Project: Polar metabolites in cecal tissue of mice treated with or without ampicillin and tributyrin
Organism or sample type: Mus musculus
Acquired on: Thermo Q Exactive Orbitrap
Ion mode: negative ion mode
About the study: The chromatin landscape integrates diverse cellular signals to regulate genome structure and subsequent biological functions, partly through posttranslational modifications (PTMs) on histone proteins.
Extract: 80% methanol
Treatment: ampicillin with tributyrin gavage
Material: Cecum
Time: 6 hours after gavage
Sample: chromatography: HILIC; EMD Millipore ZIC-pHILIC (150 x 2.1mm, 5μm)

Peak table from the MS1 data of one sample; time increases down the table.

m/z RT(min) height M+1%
60.931 8.60 5.4e4 -
61.054 8.60 4.1e4 -
84.020 8.60 4.1e4 -
651.158 8.60 5.8e4 31
111.009 8.63 2.3e5 -
93.009 8.63 6.6e4 -
151.040 8.63 3.9e4 -
669.808 8.64 3.7e4 -
149.994 8.66 5.2e4 -
72.996 8.70 1.7e5 -
61.008 8.70 1.4e5 -
179.035 8.70 6.9e4 -
100.986 8.70 4.2e4 -
94.993 8.70 4.1e4 -
66.010 8.73 1.9e5 -
56.996 8.73 5.6e4 -
167.058 8.73 3.7e4 -
187.062 8.76 5.4e4 -
198.078 8.76 5.0e4 -
91.030 8.79 2.6e5 -
121.052 8.79 2.6e5 -
134.036 8.79 2.0e5 -
148.052 8.79 1.8e5 -
136.052 8.79 1.8e5 -
157.052 8.79 1.7e5 -
130.041 8.79 1.6e5 -
122.036 8.79 1.6e5 -
171.068 8.79 1.6e5 -
118.041 8.79 1.5e5 -
108.020 8.79 1.5e5 -
159.068 8.79 1.5e5 -
163.062 8.79 1.5e5 -
131.037 8.79 1.4e5 -
150.067 8.79 1.4e5 -
133.052 8.79 1.4e5 -
107.025 8.79 1.4e5 -
147.068 8.79 1.4e5 -
99.020 8.79 1.3e5 -
186.078 8.79 1.2e5 -
105.046 8.79 1.2e5 -
